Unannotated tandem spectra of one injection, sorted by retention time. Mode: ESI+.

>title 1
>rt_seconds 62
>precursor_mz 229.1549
84.963  145, 97.068  102, 97.956  72,
107.089  151, 128.979  93, 141.960  102,
142.086  78, 142.991  139, 143.094  84,
145.953  72, 155.972  114, 158.997  93,
162.003  93, 162.970  99, 164.968  102,
181.041  81, 182.062  126, 185.092  39,
187.025  87, 187.099  148, 194.990  87,
200.009  111, 201.016  126, 204.971  63,
207.053  66, 211.062  120, 219.934  63,
227.114  72, 229.153  1000
$$$$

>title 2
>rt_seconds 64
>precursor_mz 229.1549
79.053  159, 84.961  203, 86.058  76,
97.967  94, 102.969  261, 103.059  149,
105.040  149, 126.095  120, 127.037  116,
128.021  62, 142.953  69, 143.995  101,
144.947  101, 145.019  83, 158.961  152,
159.970  123, 161.015  116, 163.018  149,
163.934  80, 166.091  83, 179.146  152,
185.001  47, 188.971  130, 197.028  101,
202.947  149, 207.005  112, 211.112  94,
225.016  130, 225.063  127, 229.158  1000
$$$$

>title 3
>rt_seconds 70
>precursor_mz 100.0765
83.083  90, 100.076  1000
$$$$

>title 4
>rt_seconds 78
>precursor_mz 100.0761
88.023  119, 100.076  1000
$$$$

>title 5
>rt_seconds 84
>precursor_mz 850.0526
140.074  223, 155.980  136, 164.961  103,
175.985  157, 233.150  99, 234.081  132,
245.910  132, 246.932  149, 258.962  190,
259.944  103, 310.169  99, 336.908  194,
349.946  107, 422.867  145, 440.897  124,
464.008  107, 480.016  107, 487.826  120,
539.013  136, 563.964  132, 571.496  120,
601.882  161, 611.397  165, 627.960  99,
635.987  136, 675.980  182, 678.974  211,
687.857  132, 691.440  112, 707.412  103,
721.400  112, 807.897  190, 807.942  182,
807.994  1000, 812.957  174, 850.052  264
$$$$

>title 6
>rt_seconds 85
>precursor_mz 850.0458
139.016  118, 140.067  125, 182.971  129,
203.049  106, 227.931  106, 230.931  184,
256.967  114, 299.929  94, 308.904  106,
319.917  94, 319.943  106, 332.853  137,
347.998  149, 348.376  141, 359.948  110,
391.930  110, 419.994  106, 435.012  106,
449.945  141, 466.015  196, 509.242  98,
528.511  122, 543.870  153, 546.866  125,
572.671  133, 603.989  118, 649.831  118,
659.887  114, 676.010  114, 714.136  98,
765.917  161, 790.033  106, 807.941  110,
808.001  1000, 808.127  118, 809.000  180
$$$$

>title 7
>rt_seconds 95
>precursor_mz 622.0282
165.938  22, 165.958  18, 206.988  20,
212.917  64, 223.929  25, 225.928  38,
226.952  18, 227.924  39, 229.959  22,
229.995  22, 245.931  43, 246.048  21,
246.922  68, 247.932  20, 248.914  38,
249.928  29, 274.936  18, 285.954  37,
289.942  30, 290.082  19, 291.949  31,
310.931  22, 311.940  28, 324.807  21,
331.954  33, 351.968  20, 393.971  58,
455.989  29, 457.000  19, 463.860  21,
475.993  27, 477.995  27, 540.008  115,
541.007  21, 558.019  39, 622.029  1000
$$$$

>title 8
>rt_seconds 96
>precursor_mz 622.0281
83.023  17, 125.989  16, 182.971  30,
184.963  16, 203.054  17, 212.916  65,
219.053  18, 225.933  20, 229.917  17,
245.932  30, 247.910  16, 252.927  21,
269.939  33, 274.929  33, 287.948  21,
288.949  22, 290.931  25, 309.951  53,
312.935  23, 329.956  27, 332.952  24,
333.979  17, 349.966  20, 351.968  21,
393.972  45, 394.970  22, 395.958  18,
413.977  24, 475.987  36, 477.986  83,
492.010  18, 540.010  131, 541.008  19,
541.051  17, 558.014  28, 622.032  1000
$$$$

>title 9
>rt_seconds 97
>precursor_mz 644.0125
174.901  198, 183.123  104, 188.069  72,
196.036  243, 217.086  113, 227.086  189,
329.006  72, 357.243  203, 380.711  144,
380.887  86, 391.025  126, 407.056  104,
422.992  50, 444.995  122, 449.966  117,
463.913  126, 468.523  194, 469.117  77,
472.962  99, 478.837  90, 530.920  117,
543.105  95, 545.929  131, 552.876  113,
574.172  171, 603.112  171, 605.005  131,
609.411  77, 644.011  1000
$$$$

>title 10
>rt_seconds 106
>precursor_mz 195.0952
84.029  478, 84.960  449, 91.055  478,
107.049  681, 107.080  275, 117.053  594,
121.031  377, 135.003  391, 135.044  710,
166.985  1000, 177.037  522, 177.109  507
$$$$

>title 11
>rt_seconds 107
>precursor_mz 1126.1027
80.946  56, 108.911  44, 130.967  43,
146.059  149, 147.065  44, 188.070  427,
194.021  35, 203.055  231, 204.055  35,
205.097  1000, 206.089  80, 229.921  43,
315.934  69, 339.962  38, 393.483  38,
507.089  37, 519.774  43, 648.704  57,
704.818  35, 707.179  35, 712.133  66,
775.042  37, 790.015  71, 799.016  37,
799.053  35, 819.807  35, 846.034  37,
864.845  49, 921.918  62, 921.998  181,
922.995  107, 923.071  43, 924.007  35,
943.986  49, 944.959  49, 1035.701  62
$$$$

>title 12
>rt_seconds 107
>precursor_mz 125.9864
80.048  115, 84.944  177, 84.959  1000,
85.962  57, 89.937  60, 100.991  122,
102.970  62, 110.975  81, 113.025  86
$$$$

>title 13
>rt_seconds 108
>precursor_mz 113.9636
95.089  137, 113.965  1000
$$$$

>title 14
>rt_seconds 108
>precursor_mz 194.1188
84.959  90, 98.993  102, 100.929  96,
100.991  155, 104.011  119, 113.964  99,
118.943  84, 135.002  87, 135.044  272,
136.044  75, 138.061  185, 144.986  69,
151.019  81, 151.939  39, 164.977  45,
165.128  152, 166.080  87, 168.012  104,
170.976  90, 174.052  84, 176.991  96,
177.094  131, 191.023  125, 194.119  1000
$$$$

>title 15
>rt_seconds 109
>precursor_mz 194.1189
84.959  109, 91.049  72, 107.055  135,
107.958  78, 115.055  75, 130.967  112,
133.004  149, 134.962  75, 135.044  376,
135.898  101, 136.049  89, 138.069  247,
145.036  101, 146.996  66, 149.012  147,
151.983  86, 152.982  75, 153.014  57,
153.051  98, 153.936  95, 154.979  98,
156.974  95, 156.995  86, 160.055  40,
165.001  147, 166.949  80, 176.079  75,
180.943  89, 185.977  83, 194.118  1000
$$$$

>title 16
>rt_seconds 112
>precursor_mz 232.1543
84.961  298, 85.029  508, 86.031  98,
86.098  67, 90.902  140, 125.983  98,
129.982  73, 134.898  86, 143.948  117,
143.999  117, 150.933  95, 156.072  140,
162.970  105, 163.027  184, 165.038  83,
169.990  79, 172.063  117, 173.083  187,
173.110  48, 174.085  92, 181.022  89,
185.163  143, 186.022  117, 193.000  86,
203.060  98, 204.102  86, 209.983  63,
215.025  276, 223.049  108, 232.157  1000
$$$$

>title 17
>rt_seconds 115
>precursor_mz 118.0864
104.040  22, 118.086  1000
$$$$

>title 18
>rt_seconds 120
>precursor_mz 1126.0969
118.067  66, 146.060  131, 159.094  66,
170.059  46, 188.072  904, 189.074  57,
190.026  24, 203.054  44, 205.099  1000,
206.101  85, 207.076  23, 248.926  27,
259.080  22, 272.143  26, 367.065  26,
427.473  32, 487.968  23, 536.359  26,
555.547  23, 567.888  23, 587.604  31,
677.959  22, 677.983  30, 702.728  23,
712.009  22, 735.621  22, 737.533  22,
741.164  23, 784.109  23, 818.220  29,
854.816  25, 920.949  26, 922.011  302,
922.982  34, 943.984  49, 977.600  25
$$$$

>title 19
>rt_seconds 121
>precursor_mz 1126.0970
88.111  22, 132.083  21, 145.064  20,
146.062  138, 159.101  45, 188.070  997,
189.075  45, 205.014  20, 205.099  1000,
206.100  151, 227.078  34, 249.066  35,
265.104  26, 469.125  20, 557.469  25,
704.069  22, 750.057  28, 766.809  20,
829.239  22, 922.013  312, 923.019  81,
1044.555  21
$$$$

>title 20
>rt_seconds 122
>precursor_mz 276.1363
84.081  78, 84.954  97, 95.047  111,
98.991  78, 100.111  1000, 101.116  97,
115.953  100, 120.998  109, 132.059  382,
145.016  81, 146.059  75, 157.004  114,
158.975  95, 159.030  81, 163.024  184,
166.089  111, 167.030  106, 168.028  153,
169.026  276, 178.014  106, 182.986  103,
184.048  117, 191.068  92, 192.965  114,
198.165  89, 202.888  125, 215.067  81,
228.136  89, 228.966  92, 233.981  106,
248.127  100, 253.037  111, 254.078  134,
265.067  106, 266.016  86, 276.136  750
$$$$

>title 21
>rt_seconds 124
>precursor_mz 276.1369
100.111  798, 101.114  52, 105.896  84,
130.066  49, 132.058  164, 132.088  46,
139.034  48, 140.036  66, 141.010  51,
146.992  36, 148.986  60, 158.959  57,
159.972  58, 163.004  64, 163.109  51,
165.071  39, 181.070  45, 187.032  48,
188.067  48, 189.016  43, 189.049  39,
193.035  60, 195.996  67, 220.023  42,
220.082  119, 221.080  42, 225.034  49,
227.098  55, 233.034  51, 245.128  67,
252.116  16, 255.040  21, 255.963  40,
265.071  27, 270.909  27, 276.138  1000
$$$$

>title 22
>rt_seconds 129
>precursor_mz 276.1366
100.048  27, 100.113  915, 101.115  52,
101.877  19, 111.073  29, 113.015  23,
125.061  22, 131.048  58, 132.054  71,
141.010  34, 144.989  22, 148.074  27,
157.006  35, 165.025  28, 166.085  22,
167.029  25, 169.027  23, 177.132  24,
179.181  28, 184.053  192, 185.036  20,
185.057  32, 187.046  34, 193.022  34,
205.035  19, 215.062  28, 221.082  20,
227.007  26, 229.939  23, 259.130  20,
262.971  23, 276.137  1000
$$$$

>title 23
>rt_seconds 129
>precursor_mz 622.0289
132.083  23, 183.952  22, 185.950  25,
186.960  20, 192.037  20, 202.975  22,
227.924  41, 228.908  28, 229.922  34,
246.923  41, 247.929  33, 252.931  36,
267.937  28, 286.872  21, 287.882  21,
289.949  36, 290.007  24, 290.928  43,
291.932  31, 292.927  25, 309.956  24,
311.949  57, 329.960  21, 343.050  26,
352.950  23, 391.972  26, 393.971  106,
407.994  23, 413.977  25, 455.995  34,
475.991  28, 477.986  23, 540.007  102,
541.007  21, 558.018  62, 622.029  1000
$$$$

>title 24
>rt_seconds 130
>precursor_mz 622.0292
125.989  27, 206.127  22, 208.922  34,
227.927  62, 229.923  51, 246.917  35,
248.920  36, 249.930  26, 250.914  30,
267.945  27, 269.936  31, 270.918  24,
270.981  41, 273.044  23, 287.952  32,
288.932  30, 289.946  23, 290.926  26,
309.955  39, 329.964  36, 331.948  56,
393.981  31, 394.979  25, 413.980  52,
431.032  24, 450.960  28, 455.989  77,
477.989  77, 494.506  28, 508.069  25,
540.002  115, 541.015  27, 558.017  64,
566.065  23, 576.760  24, 622.030  1000
$$$$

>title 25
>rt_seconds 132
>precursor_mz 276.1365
100.112  763, 101.115  67, 132.057  61,
133.054  18, 139.033  20, 141.010  19,
167.026  40, 184.052  137, 185.042  22,
186.048  49, 220.075  66, 276.137  1000
$$$$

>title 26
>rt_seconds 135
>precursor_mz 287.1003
118.083  61, 132.954  65, 136.991  108,
140.067  51, 141.070  57, 150.973  75,
152.038  89, 155.015  73, 159.094  61,
174.956  67, 176.111  63, 181.088  51,
182.161  51, 184.970  87, 187.033  99,
194.063  59, 195.060  59, 197.053  57,
205.193  69, 208.111  65, 212.073  55,
226.109  59, 227.000  53, 228.160  55,
230.086  116, 232.043  55, 240.127  53,
240.157  49, 241.133  57, 242.081  73,
248.095  85, 267.090  95, 270.076  99,
271.072  69, 285.179  105, 287.098  1000
$$$$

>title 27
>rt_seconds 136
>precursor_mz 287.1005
101.069  86, 107.083  56, 124.055  83,
131.087  81, 134.997  69, 136.933  63,
137.038  71, 148.088  77, 156.894  73,
164.984  73, 166.001  79, 169.055  77,
178.030  65, 178.953  44, 188.037  81,
194.065  221, 195.069  50, 197.053  71,
197.087  48, 201.042  69, 208.979  75,
212.074  200, 230.081  259, 241.143  75,
242.171  58, 245.046  63, 258.168  61,
263.050  40, 270.073  58, 270.971  71,
271.096  71, 273.141  38, 285.157  50,
287.103  1000
$$$$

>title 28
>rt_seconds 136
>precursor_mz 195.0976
97.991  745, 99.001  574, 107.085  851,
125.075  532, 127.981  787, 135.051  638,
137.071  595, 138.066  1000, 139.033  745,
139.066  681, 145.052  681, 154.965  702,
169.989  659, 178.122  745, 180.008  595,
190.987  361
$$$$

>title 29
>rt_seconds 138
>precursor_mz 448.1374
85.029  179, 107.052  175, 110.070  170,
111.070  170, 113.022  148, 131.038  148,
139.036  214, 167.033  170, 167.933  192,
175.003  205, 177.106  175, 182.034  183,
184.058  144, 187.069  144, 196.180  201,
200.049  153, 211.125  205, 218.998  157,
221.023  148, 232.895  166, 235.080  197,
254.086  825, 256.089  227, 274.039  183,
286.909  179, 293.143  157, 307.035  140,
381.012  144, 385.038  135, 430.129  1000,
432.126  301, 433.128  266, 440.208  135,
446.198  419, 446.265  157, 448.142  603
$$$$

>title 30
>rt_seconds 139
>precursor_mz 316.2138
89.018  80, 97.989  36, 98.986  64,
100.101  52, 102.093  329, 123.120  46,
128.104  96, 130.049  55, 132.052  52,
135.048  47, 149.975  52, 150.053  83,
160.952  67, 176.095  77, 178.961  49,
180.051  39, 197.001  50, 213.011  54,
214.142  55, 215.021  42, 215.120  73,
216.125  386, 219.025  75, 221.086  52,
227.113  44, 229.007  64, 253.109  80,
256.270  64, 258.845  68, 269.983  62,
275.061  49, 275.262  75, 279.018  55,
297.120  55, 301.286  70, 316.213  1000
$$$$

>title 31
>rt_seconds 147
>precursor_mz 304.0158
109.063  131, 110.070  153, 127.114  201,
130.069  114, 131.044  175, 132.056  140,
141.088  122, 142.049  162, 147.076  144,
157.022  131, 158.064  166, 163.005  192,
165.998  166, 168.144  192, 173.051  153,
199.030  162, 199.170  144, 201.015  131,
207.139  118, 208.916  162, 212.974  122,
214.999  166, 220.027  214, 228.069  1000,
229.075  127, 230.060  122, 244.979  135,
246.082  135, 252.043  201, 261.025  210,
262.983  140, 265.107  153, 280.998  122,
302.120  205, 302.141  188, 304.014  266
$$$$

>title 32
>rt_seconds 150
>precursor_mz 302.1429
86.097  25, 86.963  30, 107.051  28,
123.117  24, 129.069  23, 132.057  107,
137.061  26, 138.052  21, 147.981  27,
149.063  22, 149.085  112, 158.119  21,
178.132  21, 182.096  23, 187.979  21,
199.023  23, 217.122  27, 218.047  21,
228.071  1000, 229.074  148, 230.074  62,
246.084  217, 276.198  22, 278.062  21,
280.029  21, 287.101  23, 299.904  23,
302.144  243
$$$$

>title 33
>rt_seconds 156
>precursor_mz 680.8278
84.081  70, 129.102  39, 130.062  53,
159.091  63, 163.006  34, 173.092  123,
214.116  39, 223.134  43, 225.099  35,
225.124  36, 229.095  35, 230.103  37,
231.103  48, 232.987  84, 242.124  43,
267.166  47, 274.086  33, 285.118  34,
297.147  36, 298.157  36, 301.193  37,
323.035  33, 352.171  48, 370.164  35,
384.774  33, 393.979  36, 401.704  45,
473.000  83, 475.116  45, 491.079  104,
494.262  62, 498.030  33, 526.234  39,
595.309  78, 627.543  37, 680.828  1000
$$$$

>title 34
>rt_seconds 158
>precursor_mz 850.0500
110.070  77, 155.979  75, 228.927  73,
232.986  294, 240.099  79, 252.008  77,
267.107  179, 284.137  109, 292.098  85,
319.930  119, 329.720  73, 338.163  77,
372.351  73, 406.204  107, 415.123  94,
434.160  90, 438.034  109, 442.984  273,
506.123  73, 515.949  73, 541.033  77,
552.012  77, 564.049  98, 580.126  73,
653.974  73, 660.079  92, 661.232  85,
665.818  83, 666.331  81, 666.552  122,
705.018  77, 808.001  1000, 808.263  94,
808.989  147, 810.012  111, 850.051  190
$$$$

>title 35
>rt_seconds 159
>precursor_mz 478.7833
84.049  214, 102.091  282, 110.062  141,
121.102  97, 123.108  97, 131.008  161,
143.100  198, 153.061  137, 154.045  105,
157.068  250, 179.065  133, 183.053  198,
227.020  218, 234.181  222, 235.978  137,
244.967  149, 250.996  234, 255.140  129,
261.126  125, 268.173  129, 273.067  125,
278.117  129, 279.128  157, 319.015  109,
332.011  105, 335.020  113, 358.162  109,
384.769  1000, 385.277  536, 385.773  278,
386.274  113, 429.064  141, 431.303  121,
435.084  165, 458.435  173, 464.216  101
$$$$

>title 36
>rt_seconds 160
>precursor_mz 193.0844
104.048  526, 111.062  579, 112.981  509,
120.016  702, 146.064  1000, 147.066  474,
149.957  509, 159.077  368, 161.043  579,
168.947  579, 174.092  667, 193.081  649
$$$$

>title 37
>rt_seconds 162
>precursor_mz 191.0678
91.057  300, 97.009  267, 107.071  275,
107.957  258, 125.005  317, 126.999  217,
134.056  275, 137.136  208, 145.956  217,
146.055  158, 153.009  267, 156.961  367,
163.847  242, 185.042  317, 191.066  1000
$$$$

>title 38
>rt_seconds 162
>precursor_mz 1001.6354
111.032  208, 120.045  319, 121.029  234,
126.054  506, 144.067  226, 168.068  264,
195.116  243, 204.093  213, 205.097  204,
213.086  260, 216.057  170, 219.079  166,
226.066  192, 232.987  243, 233.988  217,
235.119  396, 242.189  281, 269.128  183,
274.094  1000, 275.090  157, 292.102  459,
314.139  187, 318.109  162, 324.159  192,
367.113  366, 405.188  213, 470.190  208,
657.229  183, 766.685  192, 802.179  213,
815.472  213, 913.035  179, 923.359  221,
944.001  264, 944.994  162, 963.837  200
$$$$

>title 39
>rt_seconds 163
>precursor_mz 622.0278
123.013  17, 165.026  16, 167.033  16,
179.011  18, 182.970  17, 186.965  18,
196.147  17, 208.089  21, 225.932  20,
227.928  19, 228.910  18, 245.934  23,
247.931  18, 267.936  22, 287.950  16,
288.930  22, 290.921  19, 311.952  23,
331.954  32, 335.039  16, 351.963  23,
374.033  16, 393.972  18, 409.832  18,
413.975  18, 430.012  16, 449.076  16,
455.980  25, 475.990  20, 533.882  18,
540.005  116, 544.955  19, 550.185  16,
558.026  38, 573.787  19, 622.029  1000
$$$$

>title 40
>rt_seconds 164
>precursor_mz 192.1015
84.963  40, 98.061  55, 98.989  33,
110.888  28, 131.068  55, 132.967  89,
139.061  65, 144.991  41, 146.059  82,
147.071  57, 148.979  38, 149.081  77,
150.098  112, 155.113  43, 164.059  45,
167.976  44, 169.957  44, 174.057  64,
179.043  91, 180.065  58, 181.071  48,
182.081  55, 192.100  1000
$$$$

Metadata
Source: Homo sapiens
MS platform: maXis 4G
Study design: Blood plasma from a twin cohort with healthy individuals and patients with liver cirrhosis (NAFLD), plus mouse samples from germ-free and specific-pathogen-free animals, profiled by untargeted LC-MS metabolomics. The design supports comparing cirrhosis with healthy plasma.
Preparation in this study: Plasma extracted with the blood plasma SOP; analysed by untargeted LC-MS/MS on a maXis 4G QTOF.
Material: blood plasma
Clinical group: healthy
Title: Nobel twin study blood plasma
Accession: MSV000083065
